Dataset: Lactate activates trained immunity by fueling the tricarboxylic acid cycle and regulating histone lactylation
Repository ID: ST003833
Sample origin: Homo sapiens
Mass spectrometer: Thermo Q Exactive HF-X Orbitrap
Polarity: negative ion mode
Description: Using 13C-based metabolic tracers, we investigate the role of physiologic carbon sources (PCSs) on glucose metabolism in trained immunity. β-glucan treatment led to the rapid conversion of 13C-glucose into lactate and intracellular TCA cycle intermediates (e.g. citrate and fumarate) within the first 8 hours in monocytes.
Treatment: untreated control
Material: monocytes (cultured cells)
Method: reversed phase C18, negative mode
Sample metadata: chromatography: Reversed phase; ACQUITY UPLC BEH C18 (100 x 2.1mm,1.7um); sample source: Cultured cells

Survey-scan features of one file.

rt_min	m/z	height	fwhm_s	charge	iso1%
8.68	601.161	2.0e3	3	-	-
8.68	609.495	1.9e3	3	-	-
8.68	407.230	1.9e3	18	-	-
8.68	394.186	1.8e3	4	-	-
8.69	533.171	2.0e3	3	-	-
8.69	462.237	1.9e3	11	-	-
8.69	501.301	1.6e4	4	1	32
8.69	443.259	1.1e4	3	1	32
8.69	423.186	9.0e3	3	1	36
8.69	444.243	6.9e3	4	1	37
8.69	409.109	6.1e3	4	1	24
8.69	426.233	4.9e3	3	-	-
8.69	582.286	4.4e3	6	-	-
8.69	419.208	3.9e3	3	-	-
8.69	463.307	3.6e3	4	-	-
8.69	430.885	3.2e3	2	-	-
8.69	437.201	3.0e3	4	-	-
8.69	585.268	3.0e3	6	-	-
8.69	399.139	2.8e3	3	-	-
8.69	487.344	2.1e3	3	-	-
8.69	612.301	2.0e3	2	-	-
8.70	602.312	7.1e3	4	-	-
8.70	473.214	6.7e3	10	-	-
8.70	497.214	6.2e3	20	-	-
8.70	409.180	6.1e3	4	1	24
8.70	413.104	5.0e3	3	1	39
8.70	553.430	3.7e3	4	1	39
8.70	529.318	3.3e3	4	-	-
8.70	587.473	3.2e3	3	-	-
8.70	455.318	2.8e3	3	-	-
8.70	513.132	2.7e3	2	-	-
8.70	467.126	2.6e3	3	-	-
8.70	475.308	2.4e3	6	-	-
8.70	427.173	2.3e3	4	-	-
8.70	599.454	2.0e3	2	-	-
8.71	485.010	2.5e3	3	-	-
8.71	631.191	1.9e3	2	-	-
8.72	514.258	1.3e4	4	1	26
8.72	445.144	5.0e3	3	-	-
8.72	431.141	4.7e3	3	-	-
8.72	591.227	2.8e3	19	-	-
8.72	525.284	2.2e3	10	-	-
8.72	545.425	1.9e3	2	-	-
8.72	539.202	1.8e3	5	-	-
8.72	609.459	3.2e3	6	-	-
8.72	529.430	2.3e3	5	-	-
8.72	547.268	2.2e3	7	-	-
8.72	498.217	2.2e3	10	-	-
8.72	419.313	1.8e3	3	-	-
8.73	490.258	1.4e4	3	1	36
8.73	611.475	5.3e3	4	1	56
8.73	415.172	5.2e3	3	-	-
8.73	600.258	3.6e3	6	-	-
8.73	614.179	3.4e3	3	-	-
8.73	584.302	3.4e3	14	1	59
8.73	568.247	2.4e3	5	-	-
8.73	483.160	2.3e3	3	-	-
8.73	603.315	2.2e3	3	-	-
8.73	494.932	1.9e3	6	-	-
8.74	648.316	1.8e4	4	1	30
8.74	588.296	1.6e4	7	1	35
8.74	447.065	1.4e4	3	1	26
8.74	464.212	9.5e3	6	-	-
8.74	560.263	7.7e3	5	1	38
8.74	607.189	7.5e3	4	1	31
8.74	606.247	7.5e3	4	1	36
8.74	637.304	6.4e3	4	1	36
8.74	586.281	6.2e3	7	-	-
8.74	520.305	5.5e3	3	-	-
8.74	611.287	5.5e3	3	-	-
8.74	517.219	5.2e3	4	-	-
8.74	530.867	3.5e3	4	-	-
8.74	628.252	3.5e3	4	-	-
8.74	565.203	3.3e3	13	-	-
8.74	436.880	3.2e3	10	-	-
8.74	570.299	3.0e3	4	-	-
8.74	454.892	2.7e3	16	-	-
8.74	501.052	2.6e3	3	-	-
8.74	598.855	2.5e3	20	-	-
8.74	638.287	2.4e3	3	-	-
8.74	577.159	2.1e3	25	-	-
8.74	642.308	2.1e3	8	-	-
8.74	466.890	2.1e3	3	-	-
8.74	514.895	2.1e3	7	-	-
8.74	628.230	2.0e3	4	-	-
8.74	422.240	1.9e3	4	-	-
8.74	458.904	1.8e3	4	-	-
8.76	423.125	5.3e3	3	1	29
8.76	621.459	4.9e3	4	1	35
8.76	613.303	2.5e3	6	-	-
8.76	520.911	2.1e3	28	-	-
8.76	603.179	2.0e3	7	-	-
8.76	568.232	2.0e3	4	-	-
8.76	447.172	1.9e3	3	-	-
8.76	593.009	1.9e3	29	-	-
8.76	632.199	1.8e3	3	3	97
8.77	572.247	4.0e3	7	1	31
8.77	407.204	3.5e3	7	-	-
8.78	592.247	1.1e4	6	1	35
8.79	429.227	1.8e4	19	-	-
8.79	393.295	3.9e3	11	-	-
8.79	545.327	3.3e3	3	-	-
8.79	541.201	2.7e3	9	-	-
8.79	449.167	1.9e3	11	-	-
8.80	432.244	2.9e3	6	-	-
8.80	572.264	2.0e3	3	-	-
8.80	451.230	6.7e3	3	-	-
8.80	477.263	3.5e3	5	-	-
8.80	423.277	3.4e3	13	-	-
8.80	446.928	3.2e3	11	-	-
8.80	554.311	3.0e3	2	-	-
8.80	519.217	2.9e3	2	-	-
8.80	497.260	2.4e3	23	-	-
8.80	489.220	2.3e3	3	-	-
8.80	478.236	2.2e3	19	-	-
8.80	409.227	2.1e3	8	-	-
8.80	449.293	1.9e3	11	-	-
8.81	584.264	1.3e4	4	-	-
8.81	624.259	1.3e4	9	-	-
8.81	498.227	1.0e4	7	1	42
8.81	605.295	5.9e3	3	1	38
8.81	565.221	5.7e3	7	-	-
8.81	539.186	5.7e3	3	1	27
8.81	587.203	4.4e3	5	-	-
8.81	560.302	4.1e3	11	1	39
8.81	625.254	3.7e3	6	1	40
8.81	544.305	3.4e3	4	-	-
8.81	409.262	3.3e3	15	-	-
8.81	631.191	3.2e3	4	-	-
8.81	549.284	2.8e3	4	-	-
8.81	594.194	2.7e3	9	-	-
8.81	607.174	2.7e3	3	-	-
8.81	588.505	2.5e3	2	-	-
8.81	425.272	2.0e3	6	-	-
8.81	439.274	1.9e3	5	-	-
8.81	443.159	1.9e3	2	-	-
8.81	491.214	1.8e3	10	-	-
8.82	453.188	1.5e4	4	-	-
8.82	456.298	1.3e4	7	1	26
8.82	568.306	1.1e4	6	1	32
8.82	471.199	1.1e4	5	1	30
8.82	649.490	7.8e3	3	-	-
8.82	618.300	7.2e3	7	1	27
8.82	521.175	7.1e3	3	-	-
8.82	425.221	4.5e3	5	-	-
8.82	475.170	3.7e3	3	-	-
8.82	393.182	3.7e3	3	-	-
8.82	644.963	3.5e3	3	-	-
8.82	634.295	2.7e3	4	-	-
8.82	631.480	2.6e3	4	-	-
8.82	543.157	2.2e3	3	-	-
8.82	461.170	2.2e3	5	-	-
8.82	614.230	2.2e3	8	-	-
8.82	421.188	2.1e3	14	-	-
8.82	569.339	1.9e3	19	-	-
8.82	394.264	1.8e3	17	-	-
8.82	505.189	1.8e3	10	-	-
8.84	598.233	7.4e3	6	1	28
8.84	451.170	6.1e3	5	1	29
8.84	413.211	4.6e3	6	-	-
8.84	565.164	3.6e3	4	-	-
8.84	420.201	3.4e3	5	-	-
8.84	491.162	3.4e3	3	-	-
8.84	479.221	3.3e3	8	1	51
8.84	439.143	2.8e3	7	-	-
8.84	523.200	2.3e3	29	-	-
8.84	475.292	2.2e3	6	-	-
8.84	479.161	2.2e3	17	-	-
8.84	595.289	2.0e3	4	-	-
8.84	633.417	1.9e3	2	-	-
8.84	391.196	9.5e3	5	1	29
8.84	423.240	7.8e3	5	-	-
8.84	519.157	4.4e3	4	-	-
8.84	639.506	3.9e3	5	-	-
8.84	587.146	2.6e3	5	-	-
8.84	452.279	1.9e3	5	-	-
8.85	497.175	1.0e4	4	1	25
8.85	419.159	3.7e3	3	-	-
8.85	507.131	3.4e3	7	-	-
8.85	530.253	2.6e3	2	-	-
8.85	415.209	2.5e3	6	-	-
8.85	575.119	2.3e3	3	-	-
8.85	448.275	1.9e3	7	-	-
8.85	643.108	1.9e3	3	-	-
8.86	632.478	1.3e4	3	1	42
8.86	436.176	4.8e3	4	-	-
8.86	602.958	4.7e3	3	-	-
8.86	439.173	3.9e3	4	-	-
8.86	413.256	3.6e3	6	-	-
8.86	504.164	2.1e3	2	-	-
8.87	525.263	1.0e4	11	1	32
8.87	424.929	9.5e3	27	-	-
8.87	635.475	7.2e3	4	-	-
8.87	601.489	6.5e3	3	1	42
8.87	564.132	6.2e3	3	-	-
8.87	437.201	3.3e3	4	-	-
8.87	450.291	2.4e3	4	-	-
8.87	517.318	2.3e3	3	-	-
8.87	648.534	2.1e3	7	-	-
8.87	537.112	2.1e3	4	-	-
